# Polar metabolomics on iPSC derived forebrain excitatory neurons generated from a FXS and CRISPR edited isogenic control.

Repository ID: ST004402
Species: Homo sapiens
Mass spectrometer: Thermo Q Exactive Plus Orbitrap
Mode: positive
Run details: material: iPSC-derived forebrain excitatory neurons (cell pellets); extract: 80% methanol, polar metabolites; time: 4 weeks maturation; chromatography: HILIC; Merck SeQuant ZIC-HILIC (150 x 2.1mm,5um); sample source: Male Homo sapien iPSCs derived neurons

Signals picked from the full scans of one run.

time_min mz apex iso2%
2.44 142.086 1.7e5 -
2.44 611.189 1.5e5 -
2.44 172.133 1.5e5 -
2.44 349.183 8.7e4 -
2.44 258.170 4.8e4 -
2.47 266.161 3.5e5 -
2.47 354.202 3.3e5 -
2.47 212.164 2.7e5 -
2.47 219.057 1.8e5 -
2.47 275.139 1.5e5 -
2.47 152.107 9.5e4 -
2.47 168.102 6.7e4 -
2.49 300.202 4.6e5 -
2.49 558.248 3.2e5 -
2.49 158.118 2.4e5 -
2.49 201.112 1.8e5 -
2.49 362.253 1.4e5 -
2.49 305.157 1.4e5 -
2.49 196.097 1.4e5 -
2.49 234.134 8.2e4 -
2.49 213.112 6.8e4 -
2.49 184.170 6.3e4 -
2.51 220.097 4.3e5 -
2.51 189.094 2.8e5 -
2.51 165.076 2.7e5 -
2.51 198.149 2.5e5 -
2.51 261.131 2.1e5 -
2.51 285.133 2.0e5 -
2.51 218.139 1.7e5 -
2.51 526.221 1.6e5 -
2.51 203.091 1.4e5 -
2.51 222.112 1.3e5 -
2.51 137.046 1.3e5 -
2.51 228.123 1.2e5 -
2.51 126.092 1.1e5 -
2.51 657.235 1.1e5 -
2.51 246.124 1.1e5 -
2.51 199.097 1.0e5 -
2.51 261.067 1.0e5 -
2.51 118.032 1.0e5 -
2.51 274.092 9.0e4 -
2.51 402.233 8.3e4 -
2.51 137.059 7.4e4 -
2.51 240.123 7.3e4 -
2.51 142.123 6.6e4 -
2.51 72.045 6.3e4 -
2.51 207.123 4.5e4 -
2.54 488.154 4.4e5 -
2.54 330.191 3.0e5 -
2.54 222.116 1.5e5 -
2.54 272.185 1.5e5 -
2.54 140.107 1.0e5 -
2.54 104.104 1.0e5 -
2.54 212.084 9.0e4 -
2.54 323.089 9.0e4 -
2.54 147.065 7.7e4 -
2.54 301.128 7.2e4 -
2.56 323.110 1.5e5 -
2.56 119.086 1.3e5 -
2.56 185.201 8.3e4 -
2.56 118.082 8.0e4 -
2.56 233.079 6.6e4 -
2.56 212.149 6.6e4 -
2.56 182.190 6.1e4 -
2.56 224.092 5.6e4 -
2.56 244.059 5.1e4 -
2.59 114.087 9.7e4 -
2.59 144.138 5.0e4 -
2.59 167.118 4.9e4 -
2.63 217.105 4.6e5 -
2.63 136.022 1.6e5 -
2.63 214.099 8.4e4 -
2.63 115.089 7.5e4 -
2.63 230.139 7.3e4 -
2.63 132.121 6.9e4 -
2.63 118.091 6.3e4 -
2.63 360.362 5.8e4 -
2.63 238.180 4.6e4 -
2.63 226.107 4.5e4 -
2.66 155.118 1.6e5 -
2.66 71.074 1.4e5 -
2.66 96.081 1.1e5 -
2.66 267.145 1.1e5 -
2.66 212.087 5.6e4 -
2.66 193.142 4.4e4 -
2.66 227.103 4.4e4 -
2.66 168.066 3.8e4 -
2.68 160.076 1.4e5 -
2.68 212.105 5.1e4 -
2.68 227.175 4.7e4 -
2.70 222.053 3.4e5 -
2.70 226.084 8.3e4 -
2.70 84.045 4.9e4 -
2.73 104.111 7.8e4 -
2.73 228.159 7.3e4 -
2.73 416.373 4.2e4 -
2.73 212.176 3.9e4 -
2.73 258.170 3.8e4 -
2.75 158.154 2.9e5 -
2.75 228.085 9.8e4 -
2.75 633.171 8.4e4 -
2.75 170.165 8.4e4 -
2.75 106.065 8.3e4 -
2.75 236.164 7.4e4 -
2.75 82.066 5.6e4 -
2.78 130.123 4.6e5 -
2.78 192.138 2.3e5 -
2.78 423.087 1.0e5 -
2.78 280.121 8.8e4 -
2.78 167.154 6.8e4 -
2.78 254.175 5.7e4 -
2.78 121.076 5.4e4 -
2.78 192.102 5.2e4 -
2.80 242.284 2.3e5 -
2.80 105.104 5.6e4 -
2.80 226.012 4.2e4 -
2.80 133.079 4.1e4 -
2.83 360.128 1.7e5 -
2.83 138.091 1.4e5 -
2.83 444.065 1.3e5 -
2.83 133.076 8.5e4 -
2.83 200.201 6.8e4 -
2.83 200.145 6.0e4 -
2.85 186.112 3.2e5 -
2.85 112.112 8.6e4 -
2.85 104.104 8.2e4 -
2.85 208.097 7.4e4 -
2.85 283.165 4.9e4 -
2.85 264.196 4.7e4 -
2.85 197.128 4.1e4 -
2.85 245.100 4.0e4 -
2.87 332.331 2.9e5 -
2.87 207.101 1.5e5 -
2.87 204.088 9.9e4 -
2.87 330.060 6.7e4 -
2.87 107.049 4.0e4 -
2.87 132.081 3.4e4 -
2.90 206.093 6.3e4 -
2.90 162.112 5.5e4 -
2.90 156.981 4.0e4 -
2.92 190.144 3.8e4 -
2.95 168.123 1.3e5 -
2.95 170.129 4.1e4 -
2.97 137.082 2.8e5 -
2.97 206.139 2.1e5 -
2.97 173.078 1.9e5 -
2.97 143.082 1.8e5 -
2.97 110.060 1.1e5 -
2.97 122.060 7.0e4 -
2.97 187.098 5.8e4 -
2.97 223.118 4.9e4 -
2.97 88.113 4.7e4 -
2.97 173.082 3.2e4 -
2.99 126.078 1.4e5 -
2.99 182.048 9.3e4 -
2.99 170.065 8.1e4 -
2.99 222.098 7.5e4 -
2.99 118.082 7.4e4 -
2.99 340.284 7.0e4 -
2.99 140.107 7.0e4 -
2.99 205.108 6.6e4 -
2.99 113.082 6.1e4 -
2.99 201.160 4.7e4 -
2.99 267.195 4.7e4 -
2.99 135.081 4.5e4 -
2.99 147.080 4.3e4 -
3.02 225.111 2.2e5 -
3.02 298.097 1.1e5 -
3.02 119.061 5.6e4 -
3.02 72.045 5.0e4 -
3.02 208.181 4.9e4 -
3.02 83.086 3.6e4 -
3.04 171.185 1.5e5 -
3.04 821.177 7.1e4 -
3.04 212.032 6.7e4 -
3.04 195.005 6.7e4 -
3.04 238.144 5.2e4 -
3.07 428.275 8.7e4 -
3.07 224.105 4.9e4 -
3.07 196.108 3.5e4 -
3.09 143.118 7.8e4 -
3.09 178.072 6.7e4 -
3.09 268.104 5.5e4 -
3.09 118.069 4.2e4 -
3.09 182.081 3.7e4 -
3.12 130.123 4.3e5 -
3.12 190.051 2.8e5 -
3.12 139.123 2.0e5 -
3.12 304.300 1.9e5 -
3.12 150.103 1.4e5 -
3.12 138.103 1.3e5 -
3.12 114.128 1.2e5 -
3.12 154.053 1.2e5 -
3.12 284.331 5.8e4 -
3.12 182.190 5.4e4 -
3.12 353.207 5.2e4 -
3.12 158.986 5.0e4 -
3.14 96.045 9.5e4 -
3.14 843.159 9.4e4 -
3.14 550.628 4.2e4 -
3.14 134.063 3.9e4 -
3.16 200.165 4.4e4 -
3.16 174.055 3.8e4 -
3.16 197.021 3.6e4 -
3.16 152.057 3.5e4 -
3.19 208.154 1.0e5 -
3.19 199.108 4.5e4 -
3.19 184.108 4.1e4 -
3.21 218.103 4.8e4 -
3.21 146.060 4.4e4 -
3.21 137.107 4.1e4 -
3.24 150.128 1.6e5 -
3.24 178.109 9.5e4 -
3.24 125.060 5.4e4 -
3.24 181.097 5.2e4 -
3.24 133.097 3.9e4 -
3.24 183.078 3.5e4 -
3.26 235.119 6.1e4 -
3.26 202.144 4.9e4 -
3.28 355.063 3.8e5 -
3.28 124.053 9.5e4 -
3.28 186.222 8.2e4 -
3.28 133.101 4.3e4 -
3.31 141.102 9.5e4 -
3.31 149.096 5.1e4 -
3.31 399.027 4.3e4 -
3.33 178.114 1.5e5 -
3.33 178.129 1.2e5 -
3.33 284.197 7.9e4 -
3.33 212.105 5.5e4 -
3.33 238.180 3.8e4 -
3.33 153.114 3.4e4 -
3.33 229.154 3.0e4 -
3.36 220.108 6.3e4 -
3.36 212.105 5.7e4 -
3.36 176.118 5.1e4 -
3.36 283.165 4.6e4 -
3.36 388.342 4.3e4 -
3.36 171.121 4.1e4 -
3.36 242.175 3.5e4 -
3.38 97.040 1.1e5 -
3.38 118.091 7.9e4 -
3.38 196.119 7.2e4 -
3.38 147.055 4.2e4 -
3.38 171.138 4.0e4 -
3.38 193.095 3.8e4 -
3.38 212.087 3.6e4 -
3.40 196.133 1.3e5 -
3.40 142.123 9.4e4 -
3.40 153.066 7.4e4 -
3.40 341.128 7.4e4 -
3.40 135.081 6.5e4 -
3.40 220.097 4.2e4 -
3.40 314.180 4.2e4 -
3.40 230.139 4.1e4 -
3.40 226.180 4.0e4 -
3.40 227.103 3.7e4 -
3.43 198.088 5.1e4 -
3.43 368.425 4.5e4 -
3.45 178.116 1.4e5 -
3.45 222.149 1.2e5 -
3.45 179.120 1.1e5 -
3.45 112.076 9.3e4 -
3.45 203.121 8.5e4 -
3.45 118.083 7.4e4 -
3.45 184.097 6.6e4 -
3.45 101.060 4.2e4 -
3.45 232.108 3.9e4 -
3.45 144.138 3.5e4 -
3.45 168.150 3.3e4 -
3.48 178.130 1.5e5 -
3.48 268.129 8.8e4 -
3.48 178.098 8.0e4 -
3.48 168.096 5.5e4 -
3.48 201.160 5.0e4 -
3.48 92.058 4.7e4 -
3.48 225.123 3.3e4 -
3.50 170.118 2.7e5 -
3.50 172.097 2.4e5 -
3.50 180.138 1.4e5 -
3.50 250.093 1.0e5 -
3.50 263.096 5.4e4 -
3.50 159.076 4.8e4 -
3.50 163.133 4.2e4 -
3.50 193.123 3.8e4 -
3.50 85.040 3.8e4 -
3.52 124.087 4.3e5 -
3.52 144.982 2.9e5 -
3.52 210.196 1.3e5 -
3.52 118.082 8.8e4 -
3.52 72.045 6.1e4 -
3.52 96.064 4.6e4 -
3.52 163.075 4.1e4 -
3.52 159.100 4.0e4 -
3.52 258.170 3.6e4 -
3.52 335.157 3.4e4 -
3.52 152.057 3.4e4 -
3.55 170.092 8.5e4 -
3.55 153.091 3.4e4 -
3.55 137.107 3.1e4 -
3.57 439.328 1.3e5 -
3.57 149.071 6.4e4 -
3.57 124.112 5.6e4 -
3.57 82.066 4.9e4 -
3.57 211.108 4.4e4 -
3.57 116.082 4.1e4 -
3.57 272.185 4.1e4 -
3.57 169.142 4.1e4 -
3.57 208.097 3.5e4 -
3.60 193.108 8.8e4 -
3.60 285.210 5.1e4 -
3.60 343.306 4.6e4 -
3.60 187.144 3.8e4 -
3.60 127.056 3.5e4 -
3.62 197.103 8.0e4 -
3.62 211.144 4.1e4 -
3.64 259.129 2.4e5 -
3.64 118.091 8.0e4 -
3.64 178.134 6.4e4 -
3.64 132.081 4.9e4 -
3.64 141.139 4.5e4 -
3.64 149.096 3.8e4 -
3.64 303.123 3.8e4 -
3.64 295.201 3.6e4 -
3.64 212.164 3.5e4 -
3.67 178.131 1.5e5 -
3.67 210.080 8.0e4 -
3.67 253.128 5.2e4 -
3.69 129.066 1.4e5 -
3.69 177.139 9.0e4 -
3.69 172.112 6.7e4 -
3.69 200.128 6.2e4 -
3.69 167.118 5.7e4 -
3.69 261.110 5.5e4 -
3.69 173.082 5.2e4 -
3.69 178.146 4.6e4 -
3.69 176.082 3.2e4 -
3.69 178.199 3.1e4 -
3.72 188.164 1.1e5 -
3.72 162.103 1.1e5 -
3.72 251.139 4.9e4 -
3.72 170.129 4.2e4 -
3.72 133.080 3.9e4 -
3.72 200.092 3.6e4 -
3.74 134.060 3.1e5 -
3.77 206.093 1.1e5 -
3.77 118.082 8.6e4 -
3.77 204.066 8.1e4 -
3.77 74.080 7.3e4 -
3.77 226.180 4.2e4 -
3.77 229.119 3.9e4 -
3.77 141.983 3.6e4 -
3.79 170.073 1.1e5 -
3.79 120.056 9.6e4 -
3.79 244.154 8.9e4 -
3.79 229.155 6.8e4 -
3.79 105.074 4.5e4 -
3.79 102.055 4.0e4 -
3.79 252.159 3.6e4 -
3.81 93.045 1.2e5 -
3.81 170.087 1.0e5 -
3.81 663.453 4.2e4 -
3.81 186.149 3.6e4 -
3.84 196.078 8.4e4 -
3.84 289.118 6.4e4 -
3.84 168.946 3.8e4 -
3.84 101.116 3.0e4 -
3.86 395.186 5.1e4 -
3.89 101.071 2.8e5 -
3.89 150.077 2.3e5 -
3.89 124.076 2.0e5 -
3.89 151.087 8.2e4 -
3.89 204.124 6.5e4 -
3.89 108.056 6.4e4 -
3.89 163.133 4.6e4 -
3.89 187.144 3.3e4 -
3.91 85.077 2.4e5 -
3.91 171.078 7.0e4 -
3.91 110.097 6.4e4 -
3.91 180.113 6.3e4 -
3.91 271.075 5.3e4 -
3.91 201.139 4.7e4 -
3.91 381.170 4.2e4 -
3.91 172.169 4.1e4 -
3.91 162.091 3.7e4 -
3.91 199.108 3.7e4 -
3.93 208.181 3.9e4 -
3.93 215.076 3.3e4 -
3.93 163.087 3.2e4 -
3.93 267.195 3.1e4 -
3.93 154.061 3.1e4 -
3.96 132.056 6.0e4 -
3.96 183.113 4.5e4 -
3.96 132.081 3.2e4 -
3.96 193.122 3.2e4 -
3.98 113.071 3.7e5 -
3.98 194.104 4.3e4 -
3.98 144.138 3.5e4 -
4.01 191.093 8.1e4 -
4.01 103.095 5.6e4 -
